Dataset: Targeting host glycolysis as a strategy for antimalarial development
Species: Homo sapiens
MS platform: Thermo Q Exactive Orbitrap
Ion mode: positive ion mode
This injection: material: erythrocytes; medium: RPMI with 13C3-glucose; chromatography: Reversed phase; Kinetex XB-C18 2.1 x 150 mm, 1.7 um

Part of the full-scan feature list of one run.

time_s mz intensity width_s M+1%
127 172.977 3.8e5 66 -
127 266.233 8.3e4 16 -
127 120.024 8.0e4 8 -
127 274.972 7.4e4 8 -
128 102.128 7.8e4 5 -
128 114.965 7.4e4 13 -
128 251.201 7.3e4 9 -
128 275.915 6.6e4 6 -
128 168.066 4.4e4 5 -
128 131.053 1.8e5 8 -
128 256.082 9.8e4 11 -
128 126.103 9.3e4 5 -
128 75.058 9.0e4 6 -
128 187.960 4.3e4 4 -
128 193.159 4.3e4 10 -
129 108.045 9.7e4 10 -
129 151.076 8.9e4 11 -
130 232.980 9.7e4 23 -
130 153.055 7.1e4 8 -
130 129.055 6.5e4 11 -
131 144.988 9.0e4 6 -
131 145.069 7.5e4 22 -
131 229.975 1.0e5 4 -
131 241.884 6.9e4 9 -
131 248.148 5.9e4 5 -
133 81.017 2.8e5 4 -
133 98.962 2.3e5 61 -
133 118.968 2.0e5 53 -
133 246.977 1.3e5 10 -
133 159.962 1.3e5 57 -
133 171.077 8.3e4 25 -
133 128.082 8.0e4 10 -
133 145.930 7.1e4 7 -
133 117.070 6.3e4 22 -
133 129.514 1.1e5 4 -
133 419.315 8.3e4 17 -
133 363.253 7.4e4 10 -
133 303.059 4.3e4 4 -
134 146.118 6.9e4 15 -
134 161.060 6.2e4 4 -
134 115.059 5.9e4 4 -
135 141.984 3.0e5 65 -
135 233.113 1.2e5 4 -
135 109.001 9.2e4 14 -
135 120.981 9.1e4 35 -
135 217.003 8.9e4 39 -
135 164.079 8.9e4 7 -
135 154.086 8.8e4 12 -
135 195.968 8.2e4 9 -
135 109.077 7.3e4 8 -
136 145.955 2.1e5 49 -
136 108.001 1.1e5 19 -
137 90.948 2.6e5 63 -
137 171.102 1.3e5 26 -
137 136.953 1.3e5 26 -
137 76.999 1.2e5 10 -
137 169.086 9.6e4 24 -
137 213.923 8.6e4 12 -
137 201.976 7.1e4 7 -
137 183.081 7.1e4 11 -
137 122.020 9.7e4 39 -
137 181.086 9.2e4 10 -
137 120.024 8.8e4 43 -
137 182.942 7.2e4 6 -
138 170.097 9.8e4 7 -
138 223.989 9.5e4 15 -
138 163.060 7.9e4 9 -
138 161.012 7.6e4 9 -
138 138.066 8.2e4 9 -
138 135.970 7.0e4 9 -
139 258.887 2.2e5 50 -
139 236.939 1.5e5 47 -
139 192.160 1.1e5 19 -
139 157.170 9.7e4 10 -
139 225.912 8.4e4 11 -
139 157.086 6.5e4 5 -
140 100.015 3.0e5 32 -
140 112.967 1.9e5 46 -
140 117.935 1.6e5 59 -
140 261.110 1.1e5 48 -
140 165.983 9.3e4 50 -
140 158.003 8.4e4 29 -
140 181.988 7.7e4 35 -
140 70.515 6.0e4 4 -
140 181.951 1.3e5 39 -
140 193.159 8.1e4 15 -
140 129.055 7.7e4 6 -
140 163.148 6.6e4 5 -
141 145.930 8.9e4 6 -
141 419.315 6.6e4 5 -
142 114.957 1.1e5 33 -
142 139.963 1.0e5 36 -
142 101.509 1.0e5 32 -
142 311.544 9.5e4 9 -
142 149.961 8.5e4 7 -
143 153.956 3.1e5 52 -
143 108.959 1.1e5 40 -
143 114.965 9.1e4 17 -
144 308.081 3.4e5 15 36
144 158.972 9.7e4 33 -
